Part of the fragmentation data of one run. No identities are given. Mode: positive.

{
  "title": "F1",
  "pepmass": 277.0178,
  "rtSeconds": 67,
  "mz": [71.050,81.032,97.028,98.029,99.042,104.982,105.985,106.978,109.027,127.037,132.977,145.049,150.987],
  "intensity": [21,59,128,36,26,999,33,112,105,144,89,53,48]
}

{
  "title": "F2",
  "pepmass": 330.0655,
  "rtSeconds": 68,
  "mz": [97.028,99.043,104.982,109.028,127.037,128.042,132.976,145.048,150.986,185.001,199.061,206.941,230.947,242.966,248.957,259.007,266.967,277.019],
  "intensity": [287,88,999,321,818,84,631,208,251,127,136,78,145,78,235,108,176,179]
}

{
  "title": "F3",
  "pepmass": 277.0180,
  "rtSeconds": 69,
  "mz": [97.028,99.043,104.982,105.985,106.978,109.026,127.037,132.976,145.045,150.986,199.059],
  "intensity": [136,25,999,28,58,100,131,68,54,46,40]
}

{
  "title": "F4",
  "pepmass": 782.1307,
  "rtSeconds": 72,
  "mz": [144.080,145.083,161.105,162.107,622.031,623.033],
  "intensity": [999,98,259,23,243,46]
}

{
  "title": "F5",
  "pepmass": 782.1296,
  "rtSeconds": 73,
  "mz": [144.080,145.083,161.107,162.111,622.029,623.039],
  "intensity": [999,72,215,22,245,25]
}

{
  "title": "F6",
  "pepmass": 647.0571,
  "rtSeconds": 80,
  "mz": [335.023,336.027,337.020,644.008],
  "intensity": [999,114,117,38]
}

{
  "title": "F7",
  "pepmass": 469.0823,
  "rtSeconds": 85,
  "mz": [391.119,392.122,469.081],
  "intensity": [131,26,999]
}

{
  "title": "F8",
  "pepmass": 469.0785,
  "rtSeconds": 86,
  "mz": [391.119,392.125,393.127,469.079],
  "intensity": [146,26,15,999]
}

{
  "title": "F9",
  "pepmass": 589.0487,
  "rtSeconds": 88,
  "mz": [97.026,104.982,109.028,127.037,128.041,132.976,133.980,145.045,150.988,151.041,166.086,259.006,277.018,281.095,295.024,319.026,335.021,558.004],
  "intensity": [147,398,296,999,66,496,48,146,570,49,72,287,441,51,120,66,133,90]
}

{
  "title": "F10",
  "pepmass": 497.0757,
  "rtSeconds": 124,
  "mz": [185.039,186.044,203.051,335.023,336.023,337.029,497.076],
  "intensity": [187,64,325,999,110,62,790]
}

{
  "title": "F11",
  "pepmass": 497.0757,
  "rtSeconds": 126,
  "mz": [127.037,185.041,203.050,335.023,336.027,337.017,497.076],
  "intensity": [50,265,194,999,101,129,847]
}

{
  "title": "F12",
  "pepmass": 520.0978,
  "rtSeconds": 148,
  "mz": [88.040,142.049,190.053,220.009,238.021,239.022,240.016,244.061,254.085,272.097,466.074,484.075,485.080,502.094],
  "intensity": [697,45,80,116,999,115,93,49,59,94,79,88,52,55]
}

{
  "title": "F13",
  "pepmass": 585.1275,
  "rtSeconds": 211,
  "mz": [151.095,207.106,271.078,301.052,337.039,423.077,525.114,558.017,567.112,569.122,582.150,585.127],
  "intensity": [17,16,19,25,41,24,19,27,26,27,26,999]
}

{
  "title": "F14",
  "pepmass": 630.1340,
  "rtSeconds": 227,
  "mz": [145.048,207.065,303.049,304.051,324.028,325.029,331.096],
  "intensity": [51,42,999,117,61,61,139]
}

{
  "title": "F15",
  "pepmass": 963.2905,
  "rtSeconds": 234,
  "mz": [253.083,311.089,317.065,343.081,344.085,595.153,596.156,623.154,818.193],
  "intensity": [43,51,43,999,213,223,102,51,43]
}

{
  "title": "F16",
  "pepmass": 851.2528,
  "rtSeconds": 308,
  "mz": [177.054,221.075,273.079,407.111,437.121,438.126,439.123],
  "intensity": [46,47,52,178,999,297,71]
}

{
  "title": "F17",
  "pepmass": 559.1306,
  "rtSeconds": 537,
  "mz": [223.060,224.062,225.061,226.043,227.040,281.047,285.009,287.009,299.066,300.064,301.060,302.057,355.074,356.073,357.067,358.069,373.100,559.131],
  "intensity": [52,39,41,28,34,16,33,54,31,44,59,19,19,23,63,29,22,999]
}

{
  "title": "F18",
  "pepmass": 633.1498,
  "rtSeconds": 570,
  "mz": [223.062,224.061,225.054,227.041,285.010,286.010,287.005,299.059,300.061,301.060,355.068,356.070,357.068,358.060,359.030,361.026,373.100,633.151],
  "intensity": [63,35,27,28,40,31,45,23,23,47,71,59,90,23,27,21,42,999]
}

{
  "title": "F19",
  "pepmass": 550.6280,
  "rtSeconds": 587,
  "mz": [550.630],
  "intensity": [999]
}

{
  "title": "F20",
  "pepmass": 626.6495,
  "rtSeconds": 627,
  "mz": [190.901,331.950,414.981,415.971,416.984,455.986,477.988,478.990,540.013,541.006,542.014,559.008,623.030,624.032,625.041],
  "intensity": [92,48,55,65,55,66,75,61,50,176,74,52,999,836,108]
}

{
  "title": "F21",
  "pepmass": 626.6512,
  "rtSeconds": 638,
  "mz": [190.901,393.968,394.974,478.992,540.003,541.005,542.018,559.020,622.039,623.032,624.034,625.031],
  "intensity": [89,56,38,68,45,135,92,39,40,999,778,47]
}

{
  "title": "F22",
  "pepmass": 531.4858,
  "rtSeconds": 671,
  "mz": [318.794,334.807,336.801,381.800,531.488],
  "intensity": [35,31,31,33,999]
}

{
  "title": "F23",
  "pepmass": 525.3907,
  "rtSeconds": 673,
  "mz": [190.899,298.345,381.324,522.598,523.599,525.391],
  "intensity": [95,40,47,999,524,355]
}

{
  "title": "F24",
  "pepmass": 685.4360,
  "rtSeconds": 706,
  "mz": [215.998,685.436],
  "intensity": [16,999]
}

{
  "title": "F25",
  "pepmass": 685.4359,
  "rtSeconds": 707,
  "mz": [216.001,685.436],
  "intensity": [5,999]
}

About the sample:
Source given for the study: food metagenome
Mass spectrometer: maXis
Extract: ethanol
Material: food and beverage
Method: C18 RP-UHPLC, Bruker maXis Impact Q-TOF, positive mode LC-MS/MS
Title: Global Foodomics dataset 3500
